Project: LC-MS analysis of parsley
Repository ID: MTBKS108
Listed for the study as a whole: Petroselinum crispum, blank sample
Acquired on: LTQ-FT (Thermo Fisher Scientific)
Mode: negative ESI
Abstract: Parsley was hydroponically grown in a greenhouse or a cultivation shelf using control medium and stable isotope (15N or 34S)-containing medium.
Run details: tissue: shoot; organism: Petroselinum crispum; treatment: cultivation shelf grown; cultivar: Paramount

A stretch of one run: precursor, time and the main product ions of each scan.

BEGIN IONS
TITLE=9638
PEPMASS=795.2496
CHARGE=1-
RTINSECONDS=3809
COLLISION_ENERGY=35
777.408 143
776.353 68
751.277 999
749.281 119
732.010 50
661.399 70
641.183 57
632.350 109
611.560 52
601.302 93
589.248 45
450.044 99
448.240 72
307.167 46
END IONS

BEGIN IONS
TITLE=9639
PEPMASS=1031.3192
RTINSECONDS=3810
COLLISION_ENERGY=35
986.486 999
959.854 231
852.522 711
700.740 397
637.030 155
542.915 217
524.387 399
END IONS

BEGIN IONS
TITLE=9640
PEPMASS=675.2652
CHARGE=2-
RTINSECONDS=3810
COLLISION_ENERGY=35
657.177 368
653.669 85
643.175 184
639.316 109
631.238 999
629.087 51
599.365 290
587.245 52
585.009 54
571.409 64
555.511 59
536.313 52
329.305 60
312.993 65
END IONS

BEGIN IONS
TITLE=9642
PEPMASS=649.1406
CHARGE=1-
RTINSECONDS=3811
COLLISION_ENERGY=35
631.296 83
630.345 69
628.164 22
605.265 999
602.369 29
572.352 21
471.202 26
313.294 25
END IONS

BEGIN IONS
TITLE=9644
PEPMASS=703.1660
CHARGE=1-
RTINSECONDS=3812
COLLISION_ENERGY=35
685.333 60
684.373 24
672.520 50
659.088 999
617.153 68
615.409 28
559.229 22
451.308 57
END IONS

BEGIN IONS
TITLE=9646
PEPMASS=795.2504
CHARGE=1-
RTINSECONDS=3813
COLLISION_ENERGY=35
776.333 62
763.243 71
762.396 95
759.144 111
751.290 999
748.985 48
731.009 197
669.228 64
591.543 50
563.276 54
545.168 52
463.732 52
459.480 59
441.102 50
END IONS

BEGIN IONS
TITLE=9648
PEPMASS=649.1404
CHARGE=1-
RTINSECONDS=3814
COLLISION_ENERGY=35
631.104 23
630.408 21
617.235 59
605.263 999
604.116 79
586.768 30
572.410 21
472.017 22
END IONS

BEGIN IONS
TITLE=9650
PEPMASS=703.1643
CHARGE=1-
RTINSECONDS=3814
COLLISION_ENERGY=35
684.797 29
671.196 32
659.243 999
658.543 78
641.371 24
617.159 65
615.320 25
559.575 22
451.225 53
END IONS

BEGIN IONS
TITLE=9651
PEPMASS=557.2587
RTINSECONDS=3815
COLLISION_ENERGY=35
513.128 999
511.212 77
471.216 31
END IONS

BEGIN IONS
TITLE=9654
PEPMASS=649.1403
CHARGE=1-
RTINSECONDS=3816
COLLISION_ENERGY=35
631.487 67
630.730 87
605.389 999
604.780 196
602.345 41
584.993 35
583.849 20
471.188 32
END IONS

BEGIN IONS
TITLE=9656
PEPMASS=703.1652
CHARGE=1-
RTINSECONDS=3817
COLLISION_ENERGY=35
685.479 39
659.180 999
617.146 46
451.280 46
END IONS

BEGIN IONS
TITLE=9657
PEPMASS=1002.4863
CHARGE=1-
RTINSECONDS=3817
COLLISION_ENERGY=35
985.088 34
984.372 175
975.035 32
955.984 40
952.403 44
940.383 53
938.605 53
914.216 42
830.864 28
786.327 65
752.880 35
664.328 47
306.211 999
288.147 53
END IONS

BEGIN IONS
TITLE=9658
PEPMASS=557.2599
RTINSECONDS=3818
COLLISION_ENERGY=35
513.201 999
511.334 112
471.248 25
END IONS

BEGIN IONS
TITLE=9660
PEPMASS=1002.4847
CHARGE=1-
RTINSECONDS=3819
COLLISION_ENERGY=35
984.383 115
978.752 22
957.627 33
940.712 66
916.503 20
692.308 22
306.196 999
END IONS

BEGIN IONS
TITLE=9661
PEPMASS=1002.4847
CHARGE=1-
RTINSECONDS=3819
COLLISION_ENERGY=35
985.552 135
984.476 194
959.231 256
941.747 59
940.282 83
913.272 82
874.273 43
605.295 34
545.317 32
522.156 33
462.094 37
307.128 392
306.146 999
288.069 32
END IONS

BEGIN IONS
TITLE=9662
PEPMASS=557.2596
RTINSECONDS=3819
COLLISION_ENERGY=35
513.230 999
511.385 197
471.231 40
END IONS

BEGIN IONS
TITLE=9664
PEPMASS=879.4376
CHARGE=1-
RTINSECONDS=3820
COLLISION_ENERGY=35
851.695 100
836.539 999
835.132 166
814.322 24
790.950 22
784.475 27
734.376 32
707.993 25
632.336 115
631.233 225
611.444 74
395.436 29
392.950 24
306.178 24
END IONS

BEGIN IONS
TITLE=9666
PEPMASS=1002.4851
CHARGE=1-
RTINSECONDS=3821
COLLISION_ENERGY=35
984.319 124
940.468 64
925.736 38
845.422 41
808.690 22
722.566 22
306.204 999
288.170 46
END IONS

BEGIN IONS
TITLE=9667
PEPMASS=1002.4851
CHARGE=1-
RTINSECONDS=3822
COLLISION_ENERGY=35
985.524 32
984.568 202
983.850 45
980.702 45
959.379 32
940.671 73
721.447 22
545.086 32
516.423 25
307.205 105
306.168 999
288.206 29
END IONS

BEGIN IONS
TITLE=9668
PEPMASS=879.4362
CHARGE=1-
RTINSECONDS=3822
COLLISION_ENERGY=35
861.352 45
843.593 47
835.622 999
835.004 238
829.406 63
815.270 49
799.560 42
783.523 51
779.098 34
735.666 89
631.528 81
619.266 35
614.522 102
584.948 51
END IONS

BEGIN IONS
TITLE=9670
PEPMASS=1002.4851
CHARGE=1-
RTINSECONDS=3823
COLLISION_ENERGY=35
986.336 393
974.473 44
960.606 55
959.462 80
942.771 80
941.425 179
730.854 40
612.530 171
606.284 80
569.628 53
308.163 656
307.061 127
306.136 999
288.059 98
END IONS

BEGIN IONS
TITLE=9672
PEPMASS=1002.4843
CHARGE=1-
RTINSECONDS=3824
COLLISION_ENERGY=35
985.283 113
984.438 40
959.456 56
941.697 68
940.646 82
883.569 29
307.142 190
306.162 999
288.212 29
END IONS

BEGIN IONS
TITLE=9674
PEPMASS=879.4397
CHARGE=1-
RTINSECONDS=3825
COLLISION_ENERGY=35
857.557 48
851.223 52
847.301 88
843.195 52
836.043 81
835.411 999
834.317 56
829.937 69
826.271 88
816.994 48
773.570 81
642.730 67
631.890 50
585.257 58
END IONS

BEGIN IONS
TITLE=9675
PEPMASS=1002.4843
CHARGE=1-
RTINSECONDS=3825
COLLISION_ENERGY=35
986.420 199
985.450 232
963.115 87
960.109 59
958.181 64
942.341 108
883.706 45
874.329 43
791.068 50
308.233 290
307.042 671
306.056 999
289.237 53
288.212 36
END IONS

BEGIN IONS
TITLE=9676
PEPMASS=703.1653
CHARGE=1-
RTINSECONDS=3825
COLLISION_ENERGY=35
671.208 35
660.189 999
659.184 417
618.087 105
452.230 68
451.257 43
END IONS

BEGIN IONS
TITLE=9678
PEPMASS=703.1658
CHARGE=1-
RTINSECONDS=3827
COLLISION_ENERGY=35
685.595 69
672.871 26
660.170 999
659.452 242
617.988 45
601.419 24
587.336 29
451.297 28
END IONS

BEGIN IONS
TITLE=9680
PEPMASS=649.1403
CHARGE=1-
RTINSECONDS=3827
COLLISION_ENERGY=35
632.344 78
631.436 218
611.487 33
606.141 999
603.848 60
593.199 56
561.193 38
560.117 53
551.278 99
511.650 49
474.241 56
455.184 39
416.078 38
215.114 46
END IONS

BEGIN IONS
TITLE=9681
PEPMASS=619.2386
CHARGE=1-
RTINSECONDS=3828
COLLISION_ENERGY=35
605.130 223
601.434 646
598.104 249
586.090 274
577.151 201
575.367 999
574.462 194
573.257 882
557.279 161
423.355 239
362.236 211
331.350 201
290.274 175
289.133 300
END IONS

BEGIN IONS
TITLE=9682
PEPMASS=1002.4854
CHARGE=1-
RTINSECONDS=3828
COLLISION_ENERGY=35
986.274 245
985.117 64
981.798 105
960.026 308
941.567 147
940.145 111
928.343 222
887.741 100
768.047 77
641.515 63
308.036 190
307.190 374
306.068 999
289.096 233
END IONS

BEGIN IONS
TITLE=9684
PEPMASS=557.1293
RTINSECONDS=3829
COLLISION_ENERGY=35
513.160 999
471.385 29
END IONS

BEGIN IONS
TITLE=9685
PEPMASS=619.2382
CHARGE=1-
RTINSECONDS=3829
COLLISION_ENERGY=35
602.802 332
601.119 759
575.185 265
573.034 999
559.488 408
527.395 604
475.344 342
461.376 252
457.505 519
434.336 293
433.136 241
391.378 248
327.304 396
301.247 258
END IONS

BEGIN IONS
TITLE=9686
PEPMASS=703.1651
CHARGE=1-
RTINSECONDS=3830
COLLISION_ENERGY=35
685.826 39
660.093 999
658.996 233
642.151 21
618.323 30
616.196 24
451.260 45
END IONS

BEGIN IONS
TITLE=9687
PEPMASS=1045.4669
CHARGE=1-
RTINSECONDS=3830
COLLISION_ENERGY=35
1027.425 858
1013.615 999
1009.352 368
877.713 209
867.377 295
816.631 209
787.201 397
END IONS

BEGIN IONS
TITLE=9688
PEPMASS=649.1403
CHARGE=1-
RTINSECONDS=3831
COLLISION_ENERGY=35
632.370 101
631.371 119
614.122 69
607.376 38
606.329 999
605.231 114
604.085 52
603.365 143
597.201 141
507.501 77
485.262 122
472.699 54
445.473 47
423.338 89
END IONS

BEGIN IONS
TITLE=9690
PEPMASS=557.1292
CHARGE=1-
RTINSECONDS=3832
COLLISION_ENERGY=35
539.303 26
513.184 999
349.211 23
END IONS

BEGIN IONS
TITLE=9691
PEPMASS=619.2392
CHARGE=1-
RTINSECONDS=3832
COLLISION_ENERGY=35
601.467 999
600.817 351
583.587 681
575.243 811
574.295 930
547.047 381
543.119 213
542.136 360
533.526 332
502.516 302
446.423 197
441.231 465
433.183 280
410.165 856
END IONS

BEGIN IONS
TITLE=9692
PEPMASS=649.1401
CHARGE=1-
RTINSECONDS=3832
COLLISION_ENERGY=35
632.406 213
631.275 100
626.635 42
612.073 34
609.556 65
606.260 999
605.289 133
604.110 94
601.804 67
589.295 70
564.185 33
503.299 46
409.458 57
336.329 31
END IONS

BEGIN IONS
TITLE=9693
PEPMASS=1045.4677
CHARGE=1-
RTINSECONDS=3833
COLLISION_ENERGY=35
1027.526 271
1001.742 649
997.424 156
977.716 999
960.223 195
946.800 880
933.186 372
850.638 413
679.328 278
642.892 262
613.272 126
544.246 895
421.947 418
END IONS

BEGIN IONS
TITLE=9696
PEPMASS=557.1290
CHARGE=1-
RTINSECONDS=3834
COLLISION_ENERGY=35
513.214 999
471.252 23
453.057 21
349.160 48
END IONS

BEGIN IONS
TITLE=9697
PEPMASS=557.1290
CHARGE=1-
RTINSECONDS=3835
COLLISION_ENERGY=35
540.273 57
514.158 999
513.382 106
512.287 39
472.267 23
162.972 24
END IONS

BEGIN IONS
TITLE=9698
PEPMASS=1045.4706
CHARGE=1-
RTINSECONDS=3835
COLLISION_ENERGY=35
1029.081 145
1027.511 999
1026.516 386
1023.988 704
1019.904 453
1009.415 311
937.553 145
910.587 319
867.463 492
783.371 175
654.527 702
646.144 302
430.366 382
428.221 230
END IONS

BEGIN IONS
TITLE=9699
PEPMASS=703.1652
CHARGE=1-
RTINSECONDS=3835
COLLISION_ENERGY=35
661.243 999
619.339 35
453.151 29
END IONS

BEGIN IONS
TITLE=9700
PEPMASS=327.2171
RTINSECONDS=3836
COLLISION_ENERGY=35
309.323 999
291.230 386
283.168 111
273.251 127
247.274 77
242.977 97
229.049 62
223.075 143
213.230 81
209.199 142
201.163 234
196.902 66
171.142 435
157.009 71
END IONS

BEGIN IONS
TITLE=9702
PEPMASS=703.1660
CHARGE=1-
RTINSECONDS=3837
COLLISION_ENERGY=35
661.127 999
619.067 34
END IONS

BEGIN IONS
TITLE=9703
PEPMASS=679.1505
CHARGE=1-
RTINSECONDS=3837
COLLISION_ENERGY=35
661.232 67
635.335 999
525.018 22
END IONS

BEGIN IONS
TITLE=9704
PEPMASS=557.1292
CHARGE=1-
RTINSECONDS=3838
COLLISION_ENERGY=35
540.297 24
514.966 42
514.105 999
513.318 65
512.518 66
487.080 22
472.340 64
470.484 21
343.098 22
337.802 20
203.170 20
END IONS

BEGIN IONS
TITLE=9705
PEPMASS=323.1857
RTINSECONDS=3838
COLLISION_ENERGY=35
305.189 999
287.302 164
279.170 66
269.246 24
265.327 66
261.297 21
251.125 54
235.049 27
227.181 54
209.115 225
207.160 21
191.176 27
183.181 69
170.941 27
END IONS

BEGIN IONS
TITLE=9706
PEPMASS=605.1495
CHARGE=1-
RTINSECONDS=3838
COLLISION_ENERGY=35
563.338 712
545.283 340
473.275 265
443.175 69
311.000 69
269.123 999
END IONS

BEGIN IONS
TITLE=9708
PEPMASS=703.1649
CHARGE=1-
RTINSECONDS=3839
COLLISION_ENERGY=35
661.287 999
660.151 24
619.148 36
515.341 31
END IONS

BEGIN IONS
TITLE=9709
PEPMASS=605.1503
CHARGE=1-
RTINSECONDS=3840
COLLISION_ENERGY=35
563.371 580
545.367 191
473.192 335
443.247 55
311.174 55
269.002 999
END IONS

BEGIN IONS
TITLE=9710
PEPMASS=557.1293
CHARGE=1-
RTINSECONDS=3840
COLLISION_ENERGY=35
514.191 999
513.067 95
472.243 38
END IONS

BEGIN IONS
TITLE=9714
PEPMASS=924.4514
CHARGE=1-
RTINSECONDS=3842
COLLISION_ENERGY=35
906.513 901
905.897 149
880.480 419
863.592 119
837.462 999
819.533 527
762.411 137
648.310 104
587.422 206
561.276 155
544.360 133
543.324 149
325.152 385
291.059 110
END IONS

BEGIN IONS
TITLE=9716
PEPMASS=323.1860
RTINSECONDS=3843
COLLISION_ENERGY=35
305.269 999
287.159 115
279.274 56
277.245 49
269.052 23
265.179 148
261.242 22
251.285 51
235.285 27
227.136 84
209.164 287
183.101 100
END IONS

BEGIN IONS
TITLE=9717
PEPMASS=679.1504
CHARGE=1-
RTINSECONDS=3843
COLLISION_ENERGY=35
660.395 23
646.898 26
640.430 34
635.344 999
513.330 21
END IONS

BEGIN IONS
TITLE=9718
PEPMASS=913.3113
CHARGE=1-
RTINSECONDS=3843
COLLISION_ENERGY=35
894.541 999
883.758 198
870.490 415
869.398 599
867.535 203
866.549 182
851.536 270
797.766 320
796.891 946
778.617 232
688.572 485
683.599 171
656.214 393
587.255 395
END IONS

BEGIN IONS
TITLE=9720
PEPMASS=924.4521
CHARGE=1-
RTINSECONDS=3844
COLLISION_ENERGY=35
906.378 912
880.588 292
863.554 53
837.511 999
819.608 516
793.457 217
648.075 102
587.412 82
569.363 87
561.433 115
543.339 242
456.378 56
325.138 411
308.273 166
END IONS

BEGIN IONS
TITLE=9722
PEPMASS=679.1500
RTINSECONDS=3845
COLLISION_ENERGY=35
635.285 999
632.934 23
593.118 26
481.234 23
END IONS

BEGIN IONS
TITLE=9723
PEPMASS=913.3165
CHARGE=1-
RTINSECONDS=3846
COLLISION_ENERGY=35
898.429 176
897.042 178
894.996 913
891.282 181
869.081 999
855.099 541
827.374 203
797.339 433
772.895 330
751.324 452
748.856 189
747.040 207
605.077 578
563.231 311
END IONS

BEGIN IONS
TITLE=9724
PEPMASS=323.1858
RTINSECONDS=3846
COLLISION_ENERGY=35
305.233 999
287.148 145
279.201 40
276.964 24
265.230 85
261.246 40
251.191 22
235.234 40
227.241 44
209.138 232
182.984 55
112.858 27
END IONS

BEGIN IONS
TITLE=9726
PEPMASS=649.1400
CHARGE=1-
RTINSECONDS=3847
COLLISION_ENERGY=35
631.360 39
630.328 61
605.269 999
473.681 24
415.253 23
END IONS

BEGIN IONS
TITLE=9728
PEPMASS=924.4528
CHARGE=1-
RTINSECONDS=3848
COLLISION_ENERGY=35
906.410 999
880.380 418
863.386 106
838.002 84
837.371 825
819.464 685
648.261 50
587.317 157
569.291 55
561.325 190
543.430 151
325.184 440
308.208 53
307.289 101
END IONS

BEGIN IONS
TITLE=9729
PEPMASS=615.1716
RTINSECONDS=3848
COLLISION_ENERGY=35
597.373 470
571.077 366
553.257 278
513.306 89
509.267 108
471.239 864
469.277 999
461.422 102
451.398 370
427.224 236
425.044 96
307.118 199
305.078 102
235.161 130
END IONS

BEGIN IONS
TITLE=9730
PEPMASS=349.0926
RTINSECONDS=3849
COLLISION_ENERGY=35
331.291 163
330.096 104
314.037 62
313.296 114
305.198 57
303.245 26
289.055 22
280.983 27
252.989 35
201.069 999
160.868 24
145.078 49
END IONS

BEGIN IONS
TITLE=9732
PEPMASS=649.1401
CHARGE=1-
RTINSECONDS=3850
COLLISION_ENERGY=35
630.988 40
627.078 46
617.814 29
613.392 70
605.267 999
587.274 64
572.252 36
559.301 25
550.587 29
513.519 25
END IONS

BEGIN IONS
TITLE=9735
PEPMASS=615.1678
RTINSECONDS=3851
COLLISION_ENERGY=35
597.308 183
596.463 90
571.354 310
569.100 120
553.384 137
526.210 102
513.271 205
509.101 86
471.234 512
469.191 999
451.302 182
427.265 360
349.271 85
307.080 123
END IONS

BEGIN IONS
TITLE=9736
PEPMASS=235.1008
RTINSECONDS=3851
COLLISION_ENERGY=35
217.085 999
213.062 133
207.149 48
198.962 39
191.089 450
189.039 101
178.926 89
175.077 59
174.132 43
163.027 101
160.957 109
150.963 64
105.881 42
99.051 92
END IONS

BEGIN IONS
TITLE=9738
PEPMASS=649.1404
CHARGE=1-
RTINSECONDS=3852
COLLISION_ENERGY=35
631.437 32
630.227 28
619.359 27
605.227 999
573.151 30
469.268 22
269.185 28
END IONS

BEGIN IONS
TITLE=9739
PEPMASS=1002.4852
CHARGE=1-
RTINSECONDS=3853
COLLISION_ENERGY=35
984.634 32
983.945 94
980.673 96
955.759 24
940.734 33
913.706 39
884.244 22
866.807 42
856.355 74
695.466 41
590.160 30
306.188 999
288.223 148
END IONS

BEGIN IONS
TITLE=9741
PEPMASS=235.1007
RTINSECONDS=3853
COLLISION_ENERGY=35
217.068 42
191.005 29
96.903 999
END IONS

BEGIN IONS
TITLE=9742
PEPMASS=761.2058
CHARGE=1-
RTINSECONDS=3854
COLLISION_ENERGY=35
742.978 187
717.282 378
655.243 149
621.568 99
617.291 322
616.606 96
615.162 999
573.317 537
571.212 765
509.311 130
471.231 98
453.168 96
427.208 394
409.289 113
END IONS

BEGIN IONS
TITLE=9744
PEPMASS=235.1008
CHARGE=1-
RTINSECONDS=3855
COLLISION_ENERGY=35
217.012 999
190.961 523
188.975 55
172.989 31
161.950 32
161.142 63
151.966 29
106.880 25
83.111 25
END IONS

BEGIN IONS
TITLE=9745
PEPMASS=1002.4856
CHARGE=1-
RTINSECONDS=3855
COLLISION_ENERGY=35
991.041 321
984.803 144
984.200 686
974.208 251
970.274 170
966.203 249
958.391 313
955.809 181
940.553 173
924.749 156
882.106 224
588.402 385
482.200 198
306.189 999
END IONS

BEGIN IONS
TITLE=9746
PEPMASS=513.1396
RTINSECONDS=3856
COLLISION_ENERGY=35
495.378 114
489.778 66
477.163 52
469.344 430
467.506 137
466.279 36
465.245 34
409.448 61
395.246 94
367.105 70
349.255 999
325.203 109
269.067 49
162.960 279
END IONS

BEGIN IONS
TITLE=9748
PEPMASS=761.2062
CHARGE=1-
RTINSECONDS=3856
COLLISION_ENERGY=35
743.531 59
739.412 52
717.276 197
655.300 320
617.112 449
615.223 999
573.253 508
571.398 397
471.062 101
469.235 113
453.301 180
451.340 134
427.236 498
409.088 80
END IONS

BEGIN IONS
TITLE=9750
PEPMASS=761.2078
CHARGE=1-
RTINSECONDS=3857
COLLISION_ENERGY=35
742.719 94
717.013 289
699.249 266
659.308 93
655.297 302
617.247 294
615.298 999
585.459 120
573.291 519
571.102 616
469.301 147
451.193 162
427.299 314
409.178 88
END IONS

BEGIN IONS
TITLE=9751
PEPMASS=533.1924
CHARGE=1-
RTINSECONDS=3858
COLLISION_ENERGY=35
339.204 999
END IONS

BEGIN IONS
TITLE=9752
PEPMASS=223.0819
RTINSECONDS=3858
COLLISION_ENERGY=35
205.052 110
181.079 28
179.119 47
176.990 53
162.971 999
END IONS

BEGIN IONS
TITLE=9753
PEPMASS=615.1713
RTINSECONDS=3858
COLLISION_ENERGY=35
597.397 336
596.200 77
571.280 214
553.249 94
526.904 68
513.198 347
509.452 66
484.420 83
471.261 999
469.171 477
458.229 92
451.241 151
427.254 326
325.317 67
END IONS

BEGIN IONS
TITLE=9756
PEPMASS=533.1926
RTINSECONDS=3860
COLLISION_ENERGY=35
339.155 999
END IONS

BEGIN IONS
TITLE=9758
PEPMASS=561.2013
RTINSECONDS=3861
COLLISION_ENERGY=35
543.182 999
536.499 551
529.730 258
524.637 267
516.516 499
515.362 873
498.041 233
493.358 273
467.104 359
456.215 225
448.321 223
434.511 238
379.888 261
316.333 324
END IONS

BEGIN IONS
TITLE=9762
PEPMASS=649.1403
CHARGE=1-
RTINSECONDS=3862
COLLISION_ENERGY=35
632.735 29
631.548 107
625.005 36
620.471 40
619.268 39
606.323 999
551.548 41
532.162 27
488.194 28
478.007 31
477.197 29
473.524 43
401.154 34
339.303 30
END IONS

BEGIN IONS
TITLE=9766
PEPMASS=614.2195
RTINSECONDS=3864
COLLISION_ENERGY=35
596.413 452
595.416 674
578.830 166
578.020 248
572.316 223
570.419 552
569.448 999
555.456 220
552.282 231
538.486 208
508.496 218
470.262 201
254.236 194
223.049 431
END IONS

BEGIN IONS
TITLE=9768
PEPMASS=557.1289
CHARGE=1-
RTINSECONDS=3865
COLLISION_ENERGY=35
513.132 999
471.339 42
349.218 24
END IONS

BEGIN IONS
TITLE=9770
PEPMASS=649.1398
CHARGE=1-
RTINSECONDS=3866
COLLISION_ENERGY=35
632.497 68
631.307 81
621.354 35
618.337 59
614.364 83
606.288 999
604.303 88
596.268 159
574.606 55
565.662 70
514.395 34
511.525 43
448.939 33
438.299 42
END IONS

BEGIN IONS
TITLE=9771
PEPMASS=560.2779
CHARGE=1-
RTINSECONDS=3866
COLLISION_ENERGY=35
546.369 60
544.807 94
541.518 77
538.077 67
532.669 65
524.185 162
518.604 55
516.296 534
514.099 999
488.290 62
446.242 72
327.162 197
272.200 96
230.027 133
END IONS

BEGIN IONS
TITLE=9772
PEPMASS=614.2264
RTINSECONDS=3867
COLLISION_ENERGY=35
596.451 542
595.479 999
582.378 189
571.470 175
570.386 526
569.694 187
568.826 162
552.123 295
529.453 150
526.230 180
496.663 250
347.078 137
312.036 142
253.867 177
END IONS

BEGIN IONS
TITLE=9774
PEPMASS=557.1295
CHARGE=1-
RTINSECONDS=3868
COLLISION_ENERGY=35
513.158 999
END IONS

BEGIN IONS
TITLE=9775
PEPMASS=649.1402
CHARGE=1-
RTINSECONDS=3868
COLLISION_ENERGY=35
633.388 37
632.413 38
631.460 71
617.341 35
606.189 999
603.771 35
578.517 33
573.165 32
554.472 33
538.337 37
534.530 47
405.915 39
319.343 32
270.979 33
END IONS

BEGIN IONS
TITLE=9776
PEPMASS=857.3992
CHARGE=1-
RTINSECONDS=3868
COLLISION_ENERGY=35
839.835 143
839.107 999
813.439 992
812.687 117
811.248 285
810.023 125
807.688 74
799.225 113
725.194 181
697.425 122
657.405 124
545.337 365
371.361 149
269.088 139
END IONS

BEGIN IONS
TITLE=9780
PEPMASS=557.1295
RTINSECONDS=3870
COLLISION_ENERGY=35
539.142 20
513.169 999
471.204 48
349.134 28
END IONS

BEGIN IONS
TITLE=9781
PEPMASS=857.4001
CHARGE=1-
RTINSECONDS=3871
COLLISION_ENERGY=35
839.661 170
838.977 510
813.393 999
797.580 95
786.271 133
771.578 246
718.053 196
681.975 108
667.605 98
630.513 100
587.332 266
563.278 282
545.242 688
506.971 138
END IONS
